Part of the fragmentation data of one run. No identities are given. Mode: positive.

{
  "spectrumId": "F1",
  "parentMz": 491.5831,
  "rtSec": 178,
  "productMz": [467.2356, 450.7401, 355.1640, 311.8314, 231.1630, 226.1243, 219.1296, 209.1353, 163.0625, 145.0502],
  "rel_int": [65, 81, 82, 64, 98, 63, 100, 78, 75, 81]
}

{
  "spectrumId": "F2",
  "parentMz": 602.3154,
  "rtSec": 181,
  "productMz": [359.1351, 358.1382, 245.0987, 244.0921, 228.1317, 227.0738, 226.0806, 216.0980, 200.1380, 199.0713],
  "rel_int": [22, 43, 23, 100, 25, 23, 43, 39, 48, 20]
}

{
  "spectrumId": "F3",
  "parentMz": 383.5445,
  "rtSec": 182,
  "productMz": [381.2158, 372.7124, 355.1691, 339.7041, 338.1390, 332.1898, 331.1855, 317.6961, 243.1456, 226.1208],
  "rel_int": [43, 33, 56, 100, 55, 35, 70, 30, 36, 50]
}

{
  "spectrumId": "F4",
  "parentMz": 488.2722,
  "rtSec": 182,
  "productMz": [393.7357, 328.1941, 245.1908, 244.1235, 244.0951, 227.0710, 226.0837, 216.0981, 199.0710, 181.0616],
  "rel_int": [23, 20, 26, 39, 74, 26, 100, 37, 29, 22]
}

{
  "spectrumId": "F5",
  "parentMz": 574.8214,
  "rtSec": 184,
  "productMz": [574.8259, 564.3424, 509.7816, 509.2758, 495.2866, 460.2384, 459.7390, 266.1622, 244.1268, 231.1236],
  "rel_int": [40, 51, 31, 32, 33, 34, 100, 36, 29, 37]
}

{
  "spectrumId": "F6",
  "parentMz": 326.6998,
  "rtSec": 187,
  "productMz": [244.1293, 227.1109, 213.1678, 197.1275, 185.1647, 170.1453, 169.1347, 147.1171, 147.0771, 144.9823],
  "rel_int": [73, 33, 24, 18, 61, 14, 43, 14, 100, 14]
}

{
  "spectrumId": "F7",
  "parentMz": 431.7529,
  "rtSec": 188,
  "productMz": [389.1906, 375.7093, 375.2123, 366.6981, 324.6821, 277.0010, 248.1544, 244.1258, 226.1207, 198.1244],
  "rel_int": [52, 25, 100, 54, 27, 68, 32, 41, 69, 32]
}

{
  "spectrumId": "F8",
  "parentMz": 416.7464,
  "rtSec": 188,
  "productMz": [389.2389, 389.1720, 377.1711, 352.9240, 324.6839, 306.9187, 260.2096, 235.1239, 185.1252, 157.1322],
  "rel_int": [19, 24, 19, 20, 34, 20, 26, 18, 18, 100]
}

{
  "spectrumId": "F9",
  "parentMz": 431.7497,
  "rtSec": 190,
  "productMz": [390.1970, 389.1877, 375.7095, 375.2089, 366.2039, 292.1347, 289.0124, 277.0018, 264.1345, 226.1235],
  "rel_int": [24, 59, 79, 100, 32, 29, 24, 61, 25, 79]
}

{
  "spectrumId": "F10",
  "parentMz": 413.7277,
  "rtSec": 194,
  "productMz": [342.7038, 342.1990, 283.1733, 235.9500, 229.1361, 226.1313, 183.1116, 155.0873, 154.0935, 147.1087],
  "rel_int": [19, 100, 21, 18, 19, 19, 25, 41, 18, 20]
}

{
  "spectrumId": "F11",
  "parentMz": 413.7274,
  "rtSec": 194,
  "productMz": [410.2593, 342.7069, 342.2080, 313.6867, 297.1434, 240.1525, 229.1341, 169.1400, 156.0930, 155.0879],
  "rel_int": [82, 47, 100, 70, 45, 90, 53, 36, 41, 72]
}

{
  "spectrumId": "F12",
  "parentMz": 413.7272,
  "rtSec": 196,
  "productMz": [411.2549, 410.2594, 368.2000, 342.6992, 342.2035, 319.6904, 313.6884, 254.1476, 229.1259, 155.0886],
  "rel_int": [20, 19, 17, 21, 100, 19, 33, 18, 21, 22]
}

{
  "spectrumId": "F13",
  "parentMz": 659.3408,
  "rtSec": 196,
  "productMz": [500.0390, 449.7919, 316.1517, 268.1781, 246.1154, 245.1152, 244.1377, 221.9088, 217.1317, 171.1108],
  "rel_int": [6, 6, 6, 6, 19, 100, 10, 6, 17, 16]
}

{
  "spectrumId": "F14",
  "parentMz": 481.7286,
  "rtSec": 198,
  "productMz": [428.2656, 264.1428, 263.1408, 244.0873, 225.1150, 215.1421, 197.1276, 192.0995, 189.1200, 189.0886],
  "rel_int": [13, 14, 100, 17, 13, 18, 25, 21, 14, 15]
}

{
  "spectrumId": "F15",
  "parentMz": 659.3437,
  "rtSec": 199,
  "productMz": [490.2448, 489.2291, 392.1811, 273.1631, 268.1894, 268.1625, 246.1218, 245.1127, 217.1406, 165.1398],
  "rel_int": [9, 9, 7, 9, 10, 20, 17, 100, 20, 7]
}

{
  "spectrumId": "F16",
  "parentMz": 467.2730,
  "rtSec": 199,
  "productMz": [390.1837, 389.1749, 375.2058, 231.1297, 226.1213, 213.1169, 213.0863, 198.1245, 197.1327, 157.1354],
  "rel_int": [20, 24, 45, 18, 63, 26, 16, 24, 24, 100]
}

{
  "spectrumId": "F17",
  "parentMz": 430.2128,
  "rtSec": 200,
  "productMz": [418.2131, 362.1673, 271.0295, 263.1397, 244.8242, 242.1513, 225.1198, 215.1355, 197.1280, 155.0940],
  "rel_int": [24, 18, 18, 51, 17, 16, 40, 22, 100, 21]
}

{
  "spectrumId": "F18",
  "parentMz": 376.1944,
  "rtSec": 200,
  "productMz": [358.1924, 355.2058, 355.1717, 264.1379, 263.1394, 227.1146, 226.1196, 198.1251, 197.1272, 167.0800],
  "rel_int": [16, 18, 28, 23, 100, 15, 24, 19, 34, 16]
}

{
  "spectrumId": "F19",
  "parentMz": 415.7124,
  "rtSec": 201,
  "productMz": [357.1704, 294.1423, 244.0908, 229.1227, 228.1367, 226.0888, 211.1093, 201.1246, 183.1140, 155.1198],
  "rel_int": [22, 23, 37, 33, 48, 18, 35, 78, 100, 18]
}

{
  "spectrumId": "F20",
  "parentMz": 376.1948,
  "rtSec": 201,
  "productMz": [355.1620, 264.1395, 263.1372, 226.1144, 225.1219, 197.1725, 197.1296, 166.0920, 157.0616, 149.1102],
  "rel_int": [23, 13, 81, 23, 22, 13, 100, 14, 19, 12]
}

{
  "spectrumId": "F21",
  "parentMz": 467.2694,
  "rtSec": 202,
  "productMz": [390.1875, 389.1779, 376.2154, 375.7094, 375.2097, 366.2087, 226.1196, 213.1266, 185.1292, 157.1349],
  "rel_int": [14, 30, 12, 33, 100, 18, 44, 19, 44, 96]
}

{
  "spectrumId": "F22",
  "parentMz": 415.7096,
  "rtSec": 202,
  "productMz": [393.2065, 357.1794, 342.1978, 294.1428, 229.1190, 228.1370, 226.0799, 201.1210, 184.1239, 183.1127],
  "rel_int": [23, 32, 22, 25, 47, 29, 23, 32, 25, 100]
}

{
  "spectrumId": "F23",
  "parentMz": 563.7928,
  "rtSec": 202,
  "productMz": [563.7894, 555.3057, 549.3353, 539.8091, 442.7419, 419.1227, 271.0641, 263.1372, 215.1385, 183.1599],
  "rel_int": [52, 24, 25, 21, 23, 22, 26, 100, 33, 21]
}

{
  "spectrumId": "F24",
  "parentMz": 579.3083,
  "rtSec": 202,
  "productMz": [488.7941, 428.2620, 421.1731, 293.1240, 292.1361, 275.1075, 258.1073, 181.0949, 169.1360, 155.0825],
  "rel_int": [23, 37, 30, 24, 58, 20, 25, 100, 31, 22]
}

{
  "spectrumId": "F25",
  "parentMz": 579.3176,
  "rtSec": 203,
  "productMz": [428.2775, 421.2000, 421.1631, 369.2310, 293.1387, 292.1307, 275.1015, 181.0972, 169.1330, 167.0826],
  "rel_int": [24, 24, 41, 22, 27, 100, 30, 59, 23, 21]
}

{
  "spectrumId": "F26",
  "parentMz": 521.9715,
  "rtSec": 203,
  "productMz": [513.9274, 494.5597, 482.8257, 454.3605, 407.2363, 246.0525, 245.1232, 244.1270, 217.1225, 147.0821],
  "rel_int": [14, 12, 15, 13, 12, 12, 19, 100, 12, 17]
}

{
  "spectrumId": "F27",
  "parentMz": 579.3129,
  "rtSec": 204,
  "productMz": [428.2578, 421.1737, 369.2309, 293.1354, 292.1283, 275.1045, 258.1035, 181.0987, 173.0920, 169.1347],
  "rel_int": [28, 36, 26, 21, 100, 26, 19, 53, 19, 17]
}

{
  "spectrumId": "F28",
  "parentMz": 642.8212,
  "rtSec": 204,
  "productMz": [526.1676, 303.1421, 302.1367, 296.3449, 244.1271, 241.1315, 239.1472, 227.1142, 215.1365, 194.1207],
  "rel_int": [9, 12, 100, 11, 37, 27, 9, 9, 13, 10]
}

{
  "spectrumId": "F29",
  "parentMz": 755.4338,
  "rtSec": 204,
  "productMz": [624.3278, 585.3574, 585.3275, 568.3158, 454.2322, 356.1654, 355.1602, 226.1185, 198.1222, 167.0806],
  "rel_int": [14, 26, 29, 14, 31, 17, 100, 48, 18, 16]
}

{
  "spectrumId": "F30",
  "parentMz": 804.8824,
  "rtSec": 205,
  "productMz": [302.1363, 267.1383, 245.1307, 244.1269, 227.0995, 215.1328, 201.1195, 192.0998, 173.1269, 147.0762],
  "rel_int": [27, 6, 10, 100, 10, 6, 6, 8, 11, 23]
}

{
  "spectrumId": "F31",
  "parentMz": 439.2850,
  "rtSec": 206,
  "productMz": [383.8102, 348.8525, 335.0885, 326.2017, 320.8054, 252.0164, 230.1620, 229.1551, 211.1442, 183.1506],
  "rel_int": [7, 10, 7, 44, 11, 7, 21, 100, 8, 18]
}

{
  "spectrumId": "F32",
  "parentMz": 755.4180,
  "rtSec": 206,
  "productMz": [586.3245, 585.3267, 525.2613, 497.2868, 455.2232, 454.2269, 356.1728, 355.1614, 226.1177, 198.1277],
  "rel_int": [21, 59, 14, 17, 16, 40, 30, 100, 67, 33]
}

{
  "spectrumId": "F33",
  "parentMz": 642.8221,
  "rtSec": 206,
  "productMz": [442.7206, 401.1963, 303.1393, 302.1355, 269.1218, 244.1298, 241.1317, 215.1372, 205.0841, 155.0841],
  "rel_int": [5, 4, 14, 100, 5, 16, 11, 5, 3, 8]
}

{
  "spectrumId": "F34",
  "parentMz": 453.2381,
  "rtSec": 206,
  "productMz": [435.2712, 322.1947, 244.0909, 227.0743, 226.0844, 216.0957, 200.1363, 199.0727, 185.0548, 181.0637],
  "rel_int": [99, 48, 36, 36, 38, 100, 28, 45, 28, 38]
}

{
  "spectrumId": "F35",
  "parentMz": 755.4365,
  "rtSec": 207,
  "productMz": [585.3340, 568.2809, 454.2472, 357.1663, 356.2147, 356.1642, 355.1609, 227.1192, 226.1173, 198.1213],
  "rel_int": [43, 13, 37, 11, 14, 30, 65, 17, 100, 12]
}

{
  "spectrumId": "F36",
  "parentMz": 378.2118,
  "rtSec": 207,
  "productMz": [356.1669, 355.1695, 258.0990, 229.1233, 226.1183, 213.0721, 211.1443, 198.1264, 171.1102, 153.1088],
  "rel_int": [20, 62, 13, 12, 100, 13, 12, 18, 15, 14]
}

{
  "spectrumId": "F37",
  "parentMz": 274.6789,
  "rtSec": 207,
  "productMz": [271.1824, 263.1364, 262.1444, 254.1638, 253.1739, 194.1178, 185.1030, 175.1202, 163.0058, 158.0968],
  "rel_int": [24, 25, 17, 28, 47, 16, 47, 100, 15, 17]
}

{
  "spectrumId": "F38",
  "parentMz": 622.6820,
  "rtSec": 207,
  "productMz": [603.3942, 550.3079, 514.2763, 379.7059, 244.1301, 240.1273, 226.1280, 216.1304, 213.1591, 198.1296],
  "rel_int": [19, 16, 38, 19, 100, 18, 21, 35, 19, 17]
}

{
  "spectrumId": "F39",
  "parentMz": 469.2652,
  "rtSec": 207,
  "productMz": [395.2677, 389.1790, 375.7144, 375.2097, 366.6936, 298.1811, 230.1122, 226.1155, 213.1223, 198.1243],
  "rel_int": [10, 18, 9, 20, 12, 10, 25, 15, 100, 10]
}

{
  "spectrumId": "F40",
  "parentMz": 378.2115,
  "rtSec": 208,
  "productMz": [356.1631, 355.1596, 338.1910, 337.1918, 258.1084, 240.0950, 227.1198, 226.1188, 197.1319, 171.1149],
  "rel_int": [22, 99, 16, 17, 18, 17, 17, 100, 28, 27]
}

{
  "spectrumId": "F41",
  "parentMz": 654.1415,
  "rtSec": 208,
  "productMz": [440.2576, 409.2819, 245.1577, 245.1283, 244.1288, 221.1054, 213.1539, 175.1210, 148.0816, 147.0755],
  "rel_int": [17, 19, 12, 17, 100, 18, 14, 15, 12, 18]
}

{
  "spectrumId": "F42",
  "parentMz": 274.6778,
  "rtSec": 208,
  "productMz": [271.1830, 270.1889, 263.1446, 262.1587, 259.1544, 253.1613, 185.1031, 176.1245, 175.1188, 158.0954],
  "rel_int": [15, 23, 16, 23, 15, 67, 43, 16, 100, 24]
}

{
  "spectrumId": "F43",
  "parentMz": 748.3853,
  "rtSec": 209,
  "productMz": [421.1668, 329.2384, 328.2212, 292.1250, 275.0928, 231.1644, 202.0885, 197.1282, 181.1009, 169.1348],
  "rel_int": [29, 46, 100, 84, 23, 35, 19, 55, 42, 49]
}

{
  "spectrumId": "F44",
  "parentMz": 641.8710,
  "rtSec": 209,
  "productMz": [440.2536, 302.1325, 245.1368, 244.1736, 244.1272, 241.1264, 227.1145, 227.0950, 201.1218, 173.1287],
  "rel_int": [8, 16, 16, 8, 100, 11, 7, 12, 11, 14]
}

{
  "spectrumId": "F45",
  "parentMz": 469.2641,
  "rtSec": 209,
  "productMz": [397.2676, 298.1727, 296.2030, 230.1140, 226.1249, 214.1166, 213.1234, 213.0905, 197.1335, 157.1331],
  "rel_int": [15, 11, 11, 20, 23, 15, 100, 13, 14, 21]
}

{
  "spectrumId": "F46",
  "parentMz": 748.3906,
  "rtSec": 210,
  "productMz": [457.2630, 421.2450, 421.1765, 328.2213, 292.1286, 280.1707, 251.0655, 197.1295, 181.0969, 169.1361],
  "rel_int": [15, 14, 25, 100, 75, 17, 14, 54, 23, 34]
}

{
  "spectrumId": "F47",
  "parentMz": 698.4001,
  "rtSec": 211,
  "productMz": [585.3345, 567.3084, 468.2481, 454.2288, 355.1607, 339.1978, 258.1100, 226.1235, 211.1440, 183.1471],
  "rel_int": [51, 54, 83, 95, 100, 58, 36, 77, 63, 39]
}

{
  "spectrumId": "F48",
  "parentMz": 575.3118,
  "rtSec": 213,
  "productMz": [316.1528, 284.1480, 245.1315, 244.1278, 226.1162, 220.1103, 219.1173, 191.1180, 183.1507, 147.0756],
  "rel_int": [9, 8, 24, 100, 12, 8, 10, 12, 16, 8]
}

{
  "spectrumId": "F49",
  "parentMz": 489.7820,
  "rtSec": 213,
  "productMz": [428.2581, 409.2139, 408.2305, 307.1642, 245.1333, 244.1257, 227.1128, 169.1548, 169.1335, 147.0833],
  "rel_int": [17, 19, 16, 17, 16, 100, 20, 16, 16, 39]
}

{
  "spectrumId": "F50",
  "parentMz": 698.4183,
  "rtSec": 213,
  "productMz": [585.3161, 468.2428, 454.2503, 454.2232, 356.1569, 355.1604, 258.1042, 226.1228, 211.1453, 183.1505],
  "rel_int": [52, 90, 54, 65, 44, 83, 51, 100, 59, 51]
}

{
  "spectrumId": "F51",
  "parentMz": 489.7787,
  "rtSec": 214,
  "productMz": [428.2552, 369.2318, 338.1313, 245.1342, 244.1273, 244.0921, 229.1619, 197.1297, 169.1321, 147.0781],
  "rel_int": [29, 24, 23, 34, 100, 12, 18, 11, 31, 33]
}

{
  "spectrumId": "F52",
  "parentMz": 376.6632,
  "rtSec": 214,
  "productMz": [356.1878, 356.1590, 355.1641, 260.2011, 226.1164, 217.1320, 213.0729, 198.1243, 171.1132, 153.1005],
  "rel_int": [13, 15, 69, 14, 100, 13, 13, 33, 16, 14]
}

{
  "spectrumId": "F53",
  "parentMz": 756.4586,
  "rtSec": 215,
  "productMz": [586.3231, 585.3270, 525.2678, 455.2297, 454.2318, 356.1680, 355.1604, 227.1253, 226.1172, 198.1219],
  "rel_int": [14, 51, 17, 18, 58, 26, 93, 16, 100, 15]
}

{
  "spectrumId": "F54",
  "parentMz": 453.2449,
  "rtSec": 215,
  "productMz": [436.2816, 435.2701, 358.1377, 322.1855, 244.0932, 227.0645, 226.0805, 216.0989, 199.0735, 166.0855],
  "rel_int": [18, 63, 21, 61, 72, 23, 21, 100, 39, 21]
}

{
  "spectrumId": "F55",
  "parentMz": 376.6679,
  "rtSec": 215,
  "productMz": [355.2498, 355.1695, 337.1874, 335.1649, 299.8469, 258.1017, 226.1181, 198.1229, 197.1231, 184.9707],
  "rel_int": [19, 100, 17, 19, 21, 22, 86, 42, 20, 16]
}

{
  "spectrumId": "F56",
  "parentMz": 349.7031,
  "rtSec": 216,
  "productMz": [340.2054, 339.2044, 321.1931, 258.1228, 258.1030, 226.1177, 211.1467, 209.0962, 198.1271, 183.1513],
  "rel_int": [14, 43, 17, 17, 18, 100, 23, 14, 24, 23]
}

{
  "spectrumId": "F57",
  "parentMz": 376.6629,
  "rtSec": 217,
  "productMz": [365.1271, 355.1815, 355.1554, 338.1443, 258.1112, 252.0410, 227.1176, 226.1187, 198.1317, 155.9743],
  "rel_int": [18, 37, 49, 19, 21, 19, 13, 100, 17, 13]
}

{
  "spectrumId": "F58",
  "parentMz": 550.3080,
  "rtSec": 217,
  "productMz": [548.3428, 516.3339, 515.3308, 436.7503, 428.2314, 326.2046, 229.1202, 201.1250, 183.1108, 175.1181],
  "rel_int": [30, 21, 31, 27, 21, 58, 73, 100, 68, 19]
}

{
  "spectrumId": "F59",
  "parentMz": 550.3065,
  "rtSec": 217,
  "productMz": [326.2034, 288.1978, 229.1556, 229.1179, 211.1073, 202.1379, 201.1238, 183.1155, 181.0579, 175.1235],
  "rel_int": [27, 15, 19, 22, 16, 14, 100, 26, 12, 17]
}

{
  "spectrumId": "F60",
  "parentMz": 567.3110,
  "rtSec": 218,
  "productMz": [382.7382, 338.1375, 328.2181, 298.2219, 231.1977, 197.1287, 195.0739, 170.1374, 169.1352, 167.0871],
  "rel_int": [18, 49, 25, 15, 16, 58, 17, 31, 100, 20]
}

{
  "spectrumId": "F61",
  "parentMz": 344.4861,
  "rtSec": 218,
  "productMz": [306.1330, 301.8076, 298.1377, 295.8708, 269.7896, 264.8019, 252.0496, 244.7861, 214.1363, 145.0689],
  "rel_int": [63, 53, 66, 52, 54, 100, 55, 53, 71, 76]
}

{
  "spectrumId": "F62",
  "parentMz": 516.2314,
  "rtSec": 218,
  "productMz": [516.2335, 507.7136, 507.2213, 449.0965, 419.6505, 396.7252, 396.2000, 298.1344, 215.0422, 169.1309],
  "rel_int": [100, 15, 18, 16, 15, 15, 42, 16, 17, 19]
}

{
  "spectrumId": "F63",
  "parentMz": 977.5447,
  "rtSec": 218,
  "productMz": [977.5454, 785.5991, 411.2336, 409.2101, 354.2131, 227.1140, 213.0835, 195.0854, 169.1362, 167.0811],
  "rel_int": [100, 18, 29, 19, 21, 23, 22, 19, 42, 32]
}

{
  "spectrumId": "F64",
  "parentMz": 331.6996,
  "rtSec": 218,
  "productMz": [322.1855, 305.1632, 288.2382, 288.2038, 253.1651, 200.1384, 183.1119, 175.1170, 166.0904, 155.1195],
  "rel_int": [100, 53, 43, 99, 54, 64, 52, 51, 56, 52]
}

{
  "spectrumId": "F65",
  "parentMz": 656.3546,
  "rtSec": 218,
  "productMz": [582.3766, 582.3315, 446.2857, 421.2195, 421.1645, 292.1296, 258.1039, 181.1260, 181.0989, 169.1351],
  "rel_int": [20, 43, 22, 30, 30, 100, 21, 23, 50, 21]
}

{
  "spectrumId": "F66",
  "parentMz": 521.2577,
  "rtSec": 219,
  "productMz": [409.1863, 318.1632, 317.6743, 270.1266, 262.1235, 261.1250, 245.1262, 233.1306, 217.1349, 156.0770],
  "rel_int": [21, 23, 37, 49, 21, 100, 38, 36, 83, 29]
}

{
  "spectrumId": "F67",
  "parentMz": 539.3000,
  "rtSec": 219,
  "productMz": [449.7988, 449.2722, 440.2605, 431.7692, 431.2635, 422.2527, 416.7622, 416.2657, 302.1361, 251.1370],
  "rel_int": [61, 100, 38, 46, 52, 36, 50, 42, 38, 46]
}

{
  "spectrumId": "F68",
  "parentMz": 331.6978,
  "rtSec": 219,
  "productMz": [322.1879, 305.1543, 288.2018, 280.1691, 253.1644, 200.1404, 183.1345, 175.1191, 166.0889, 155.1208],
  "rel_int": [80, 30, 100, 17, 43, 57, 24, 24, 31, 16]
}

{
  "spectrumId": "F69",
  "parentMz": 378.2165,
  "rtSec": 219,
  "productMz": [356.1561, 355.1613, 327.1908, 258.1046, 253.1648, 229.1599, 227.1295, 226.1202, 198.1240, 197.1303],
  "rel_int": [24, 63, 18, 15, 22, 15, 21, 100, 44, 15]
}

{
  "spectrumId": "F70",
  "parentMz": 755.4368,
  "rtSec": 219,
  "productMz": [586.3314, 585.3217, 525.2645, 455.2232, 454.2280, 426.2370, 356.1644, 355.1619, 226.1181, 198.1234],
  "rel_int": [20, 40, 12, 12, 43, 12, 16, 100, 95, 12]
}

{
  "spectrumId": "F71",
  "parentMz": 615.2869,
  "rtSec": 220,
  "productMz": [507.7491, 507.2566, 499.2356, 498.7311, 493.2444, 492.7507, 492.2459, 484.2338, 322.1845, 155.0832],
  "rel_int": [20, 58, 16, 15, 19, 37, 100, 14, 15, 18]
}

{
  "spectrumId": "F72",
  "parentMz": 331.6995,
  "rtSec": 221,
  "productMz": [322.1906, 305.1561, 288.2025, 253.1657, 200.1396, 183.1113, 175.1226, 171.1123, 166.0888, 155.1185],
  "rel_int": [84, 45, 100, 56, 63, 23, 25, 25, 60, 36]
}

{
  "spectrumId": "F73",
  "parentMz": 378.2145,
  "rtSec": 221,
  "productMz": [356.1783, 355.1612, 258.1306, 243.1436, 229.1606, 226.1203, 198.1222, 197.1212, 153.0989, 147.1132],
  "rel_int": [19, 94, 15, 11, 13, 100, 22, 19, 22, 20]
}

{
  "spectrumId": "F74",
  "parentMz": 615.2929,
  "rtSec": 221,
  "productMz": [516.2758, 507.7530, 507.2646, 492.7500, 492.3086, 492.2483, 483.7634, 483.2372, 199.0768, 181.0638],
  "rel_int": [32, 71, 61, 100, 32, 82, 24, 40, 22, 24]
}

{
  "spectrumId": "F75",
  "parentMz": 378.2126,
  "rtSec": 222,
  "productMz": [355.1623, 338.1295, 337.1732, 258.1074, 230.1162, 227.1191, 226.1212, 198.1241, 197.1315, 171.1175],
  "rel_int": [77, 13, 13, 26, 11, 34, 100, 33, 18, 11]
}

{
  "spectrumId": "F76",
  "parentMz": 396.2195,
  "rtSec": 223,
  "productMz": [323.1873, 322.1845, 305.1585, 294.1451, 288.2031, 253.1655, 226.0816, 199.0722, 185.1022, 181.0615],
  "rel_int": [26, 100, 29, 48, 34, 32, 21, 20, 23, 27]
}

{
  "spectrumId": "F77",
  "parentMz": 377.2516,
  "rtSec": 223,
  "productMz": [355.2000, 355.1635, 338.1344, 227.1228, 226.1179, 209.0892, 198.1289, 197.1256, 185.1122, 171.1139],
  "rel_int": [42, 65, 18, 26, 100, 19, 24, 30, 24, 22]
}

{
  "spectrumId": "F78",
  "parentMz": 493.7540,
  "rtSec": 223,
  "productMz": [435.2639, 394.7043, 386.7098, 386.2147, 371.2095, 370.7052, 279.1372, 278.1580, 253.1588, 166.0875],
  "rel_int": [47, 25, 23, 33, 31, 100, 26, 21, 27, 28]
}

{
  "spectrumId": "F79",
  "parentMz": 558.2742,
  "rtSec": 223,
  "productMz": [450.7361, 450.2235, 441.7298, 436.7636, 435.7212, 435.2249, 418.7476, 322.1880, 227.1783, 155.0784],
  "rel_int": [21, 45, 19, 19, 38, 100, 24, 32, 20, 18]
}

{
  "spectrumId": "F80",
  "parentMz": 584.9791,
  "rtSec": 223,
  "productMz": [548.2988, 492.0095, 445.7127, 231.1190, 230.1153, 226.1578, 213.0829, 190.0790, 157.1353, 157.0596],
  "rel_int": [16, 14, 22, 13, 100, 19, 19, 14, 16, 22]
}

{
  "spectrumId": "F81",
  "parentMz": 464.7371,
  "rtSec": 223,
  "productMz": [423.2306, 365.2075, 337.2162, 261.1310, 252.1378, 233.1269, 217.1355, 183.1506, 156.0790, 155.0838],
  "rel_int": [26, 20, 20, 21, 14, 32, 17, 21, 100, 48]
}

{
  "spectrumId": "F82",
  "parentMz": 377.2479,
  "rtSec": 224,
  "productMz": [377.2499, 355.1600, 265.1916, 260.2072, 258.1042, 253.1666, 226.1194, 198.1259, 197.1303, 147.1140],
  "rel_int": [40, 93, 25, 20, 23, 27, 100, 41, 53, 33]
}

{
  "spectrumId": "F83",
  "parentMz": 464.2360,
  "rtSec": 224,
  "productMz": [423.2264, 372.9783, 366.2128, 365.2119, 337.2277, 325.1326, 261.1273, 245.1343, 217.1326, 156.0767],
  "rel_int": [49, 30, 42, 34, 38, 29, 41, 46, 100, 56]
}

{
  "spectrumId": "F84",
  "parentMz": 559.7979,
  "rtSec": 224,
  "productMz": [450.2312, 441.7268, 436.2602, 435.7250, 435.2663, 435.2264, 418.7516, 322.1895, 166.0841, 145.0488],
  "rel_int": [26, 20, 20, 40, 24, 100, 30, 20, 25, 18]
}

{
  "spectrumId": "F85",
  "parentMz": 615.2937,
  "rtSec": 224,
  "productMz": [525.7650, 507.7475, 507.2760, 507.2466, 492.7468, 492.2572, 453.2467, 322.1843, 166.0568, 165.0687],
  "rel_int": [24, 51, 35, 40, 37, 100, 27, 25, 24, 24]
}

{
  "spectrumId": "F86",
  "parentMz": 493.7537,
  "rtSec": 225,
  "productMz": [435.3014, 435.2654, 386.2109, 385.7146, 377.7074, 371.2047, 370.7048, 361.7072, 179.0821, 145.0495],
  "rel_int": [10, 31, 12, 41, 12, 30, 100, 10, 11, 18]
}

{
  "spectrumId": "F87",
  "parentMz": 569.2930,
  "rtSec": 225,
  "productMz": [468.2516, 323.1933, 287.2153, 287.1929, 245.1837, 230.1142, 212.1290, 200.1399, 183.1488, 164.1013],
  "rel_int": [39, 86, 45, 100, 56, 48, 24, 28, 44, 25]
}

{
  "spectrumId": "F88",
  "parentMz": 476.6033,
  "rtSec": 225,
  "productMz": [468.2308, 459.2367, 450.7385, 450.2197, 435.7268, 435.2267, 288.2024, 230.1144, 214.1519, 185.1379],
  "rel_int": [19, 18, 14, 20, 42, 48, 15, 100, 17, 14]
}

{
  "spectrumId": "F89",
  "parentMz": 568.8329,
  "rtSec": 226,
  "productMz": [459.1817, 371.2213, 366.0273, 323.1913, 287.1959, 245.1851, 231.1154, 230.1142, 226.1167, 213.0862],
  "rel_int": [5, 6, 6, 9, 26, 11, 10, 100, 7, 6]
}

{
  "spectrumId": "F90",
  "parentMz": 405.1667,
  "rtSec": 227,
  "productMz": [381.0864, 290.0929, 276.0948, 252.0334, 250.0292, 235.0217, 230.0301, 212.0728, 172.0020, 164.9814],
  "rel_int": [84, 100, 98, 38, 62, 41, 37, 69, 58, 39]
}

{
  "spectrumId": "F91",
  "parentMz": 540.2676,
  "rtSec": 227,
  "productMz": [454.2258, 355.1592, 317.1541, 302.1384, 251.1437, 231.1737, 226.1169, 221.1263, 215.1384, 145.0503],
  "rel_int": [34, 100, 41, 48, 37, 52, 61, 57, 43, 53]
}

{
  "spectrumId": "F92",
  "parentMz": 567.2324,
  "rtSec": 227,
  "productMz": [459.2008, 444.1807, 405.1721, 329.1805, 287.1959, 256.1068, 252.0505, 231.1188, 230.1136, 169.1352],
  "rel_int": [10, 17, 23, 13, 13, 10, 10, 15, 100, 10]
}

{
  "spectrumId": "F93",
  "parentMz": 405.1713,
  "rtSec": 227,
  "productMz": [393.1192, 354.1193, 339.1128, 294.0926, 284.0608, 270.0513, 252.0434, 212.0782, 199.0150, 194.1178],
  "rel_int": [34, 25, 31, 37, 25, 35, 100, 33, 24, 82]
}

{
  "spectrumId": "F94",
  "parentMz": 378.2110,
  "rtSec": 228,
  "productMz": [357.1659, 356.1714, 355.1583, 338.1432, 327.1666, 258.1073, 227.1169, 226.1190, 198.1248, 171.1147],
  "rel_int": [12, 10, 88, 12, 13, 25, 16, 100, 22, 18]
}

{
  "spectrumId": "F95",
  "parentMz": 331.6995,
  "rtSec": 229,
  "productMz": [322.1871, 305.1586, 288.2027, 280.1729, 253.1651, 200.1389, 183.1127, 175.1189, 166.0867, 155.1193],
  "rel_int": [100, 46, 77, 18, 47, 36, 24, 29, 44, 33]
}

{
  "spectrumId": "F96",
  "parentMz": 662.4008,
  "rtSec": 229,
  "productMz": [516.3293, 515.3278, 418.2430, 341.2175, 249.0982, 230.1285, 228.1518, 228.1290, 201.1406, 200.1379],
  "rel_int": [34, 100, 26, 38, 33, 34, 27, 37, 30, 42]
}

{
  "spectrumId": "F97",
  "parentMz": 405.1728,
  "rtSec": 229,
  "productMz": [381.0755, 276.0974, 250.0340, 235.0248, 227.0749, 226.0728, 212.0925, 183.1203, 170.1539, 154.9896],
  "rel_int": [100, 91, 83, 51, 57, 69, 57, 58, 47, 84]
}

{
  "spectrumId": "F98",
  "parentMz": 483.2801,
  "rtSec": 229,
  "productMz": [386.3900, 375.0322, 369.2203, 299.0765, 269.1548, 216.1440, 215.1390, 211.1445, 196.0364, 183.1464],
  "rel_int": [7, 7, 8, 7, 8, 11, 100, 12, 7, 13]
}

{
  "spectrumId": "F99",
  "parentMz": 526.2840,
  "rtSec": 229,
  "productMz": [406.2239, 405.7324, 338.1952, 326.2050, 321.1546, 320.1556, 273.1229, 237.1151, 233.1290, 230.1419],
  "rel_int": [87, 100, 23, 24, 28, 28, 46, 24, 24, 25]
}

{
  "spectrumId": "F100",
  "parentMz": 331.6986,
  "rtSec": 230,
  "productMz": [323.1894, 322.1857, 305.1603, 288.2025, 253.1655, 200.1394, 183.1135, 175.1196, 166.0876, 155.1194],
  "rel_int": [22, 100, 46, 86, 55, 40, 28, 27, 40, 25]
}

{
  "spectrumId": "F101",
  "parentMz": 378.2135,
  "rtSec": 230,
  "productMz": [357.1684, 356.1631, 355.1590, 327.1676, 258.1073, 227.1216, 226.1196, 198.1231, 183.1146, 171.1119],
  "rel_int": [14, 18, 100, 14, 14, 12, 95, 26, 16, 19]
}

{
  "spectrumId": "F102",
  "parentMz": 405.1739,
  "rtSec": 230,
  "productMz": [381.0790, 290.0983, 276.0926, 252.0442, 250.0340, 226.0747, 195.0173, 157.0084, 155.9782, 150.1277],
  "rel_int": [100, 88, 90, 56, 73, 66, 41, 46, 59, 55]
}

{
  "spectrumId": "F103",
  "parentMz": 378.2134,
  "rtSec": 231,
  "productMz": [357.1675, 356.1638, 355.1608, 338.1287, 258.1109, 231.1672, 227.1158, 226.1194, 198.1245, 171.1151],
  "rel_int": [10, 23, 91, 12, 16, 10, 12, 100, 32, 26]
}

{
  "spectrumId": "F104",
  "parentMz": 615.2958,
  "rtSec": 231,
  "productMz": [508.2582, 507.7564, 507.2527, 498.7540, 493.2527, 492.7453, 492.2467, 483.7417, 322.1853, 148.0417],
  "rel_int": [19, 49, 57, 15, 26, 50, 100, 19, 10, 9]
}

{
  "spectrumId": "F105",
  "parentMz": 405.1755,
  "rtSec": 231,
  "productMz": [381.0931, 326.1326, 290.0928, 276.0932, 252.0361, 250.0289, 226.0807, 194.1175, 172.9955, 169.0091],
  "rel_int": [54, 31, 100, 92, 42, 38, 64, 31, 35, 36]
}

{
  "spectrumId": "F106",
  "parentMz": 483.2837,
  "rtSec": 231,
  "productMz": [386.4321, 325.6868, 322.1870, 319.6769, 316.7058, 308.2202, 253.1569, 215.1404, 211.1461, 183.1520],
  "rel_int": [8, 7, 8, 9, 9, 7, 7, 100, 9, 21]
}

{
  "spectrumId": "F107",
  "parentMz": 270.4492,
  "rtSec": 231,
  "productMz": [252.0440, 228.0959, 226.0676, 212.0782, 207.0224, 205.0069, 200.0694, 197.0723, 194.1168, 172.0063],
  "rel_int": [100, 50, 81, 40, 41, 41, 41, 35, 69, 48]
}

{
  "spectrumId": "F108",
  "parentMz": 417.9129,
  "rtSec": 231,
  "productMz": [405.7396, 332.1557, 329.2145, 295.1661, 261.1171, 256.1798, 254.1721, 245.0410, 230.1486, 208.1563],
  "rel_int": [100, 58, 75, 82, 60, 78, 58, 62, 77, 63]
}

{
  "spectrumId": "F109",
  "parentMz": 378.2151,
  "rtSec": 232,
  "productMz": [356.1688, 355.1600, 338.1284, 327.1687, 258.1068, 241.0806, 227.1230, 226.1189, 198.1243, 171.1131],
  "rel_int": [10, 82, 9, 9, 12, 7, 8, 100, 27, 14]
}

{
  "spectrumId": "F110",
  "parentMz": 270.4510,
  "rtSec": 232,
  "productMz": [267.0372, 252.0426, 250.0309, 228.0967, 228.0480, 226.0753, 212.0771, 200.9979, 194.1157, 160.0030],
  "rel_int": [29, 100, 33, 41, 29, 44, 67, 37, 58, 27]
}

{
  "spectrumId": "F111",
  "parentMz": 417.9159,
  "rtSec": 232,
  "productMz": [414.3032, 406.2207, 405.7259, 360.1944, 341.2604, 329.2219, 270.1817, 256.1618, 254.1493, 230.1482],
  "rel_int": [47, 73, 100, 50, 68, 80, 54, 45, 63, 100]
}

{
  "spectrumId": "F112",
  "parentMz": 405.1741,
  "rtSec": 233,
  "productMz": [405.1794, 381.0868, 326.1268, 317.1181, 290.0952, 276.0984, 252.0514, 242.0890, 228.0910, 226.0775],
  "rel_int": [31, 69, 25, 50, 100, 88, 29, 31, 25, 57]
}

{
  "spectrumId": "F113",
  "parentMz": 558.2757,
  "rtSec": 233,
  "productMz": [459.2332, 450.7326, 450.2345, 441.2312, 436.2267, 435.7261, 435.2276, 360.1936, 322.1853, 166.0880],
  "rel_int": [7, 11, 27, 12, 13, 44, 100, 9, 18, 11]
}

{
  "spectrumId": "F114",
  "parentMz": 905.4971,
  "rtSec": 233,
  "productMz": [905.4918, 226.0783, 216.0963, 209.0587, 199.0799, 185.0521, 181.0602, 171.0810, 157.0642, 153.0680],
  "rel_int": [100, 12, 23, 16, 11, 12, 19, 15, 28, 11]
}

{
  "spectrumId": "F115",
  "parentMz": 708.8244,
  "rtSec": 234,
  "productMz": [706.3481, 416.2426, 415.2427, 229.1059, 205.0993, 188.0722, 183.1473, 166.0846, 159.0905, 146.0612],
  "rel_int": [20, 34, 66, 21, 62, 100, 23, 21, 26, 29]
}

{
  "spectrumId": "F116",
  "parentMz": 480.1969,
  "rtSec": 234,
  "productMz": [480.2011, 472.1855, 471.6926, 462.6982, 412.0595, 358.6610, 350.1476, 270.0206, 215.1422, 197.0022],
  "rel_int": [100, 37, 39, 36, 38, 59, 35, 32, 97, 31]
}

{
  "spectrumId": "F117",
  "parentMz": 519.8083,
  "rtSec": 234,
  "productMz": [332.2168, 300.2130, 300.1887, 219.1357, 213.1593, 201.1226, 187.1102, 185.1637, 159.1140, 155.0789],
  "rel_int": [33, 29, 39, 52, 30, 22, 100, 88, 68, 20]
}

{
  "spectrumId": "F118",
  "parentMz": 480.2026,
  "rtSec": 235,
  "productMz": [480.2033, 472.1953, 471.6915, 471.1967, 412.0522, 359.1618, 358.6636, 350.1464, 270.0204, 215.1399],
  "rel_int": [100, 49, 34, 42, 36, 46, 85, 59, 32, 75]
}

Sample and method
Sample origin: Pseudomonas psychrophila
Study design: Pseudomonas psychrophila JB418 was grown on 10% cheese curd agar and extracted with acetonitrile for LC-MS/MS. Individual biological replicates, a pooled replicate, medium controls and solvent blanks were analysed.
This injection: extract: acetonitrile; medium: 10% cheese curd agar; method: Bruker compact qTOF, 90% methanol; strain: JB418
Dataset: 20200311 Pseudomonas psychrophila sp JB418 MS2
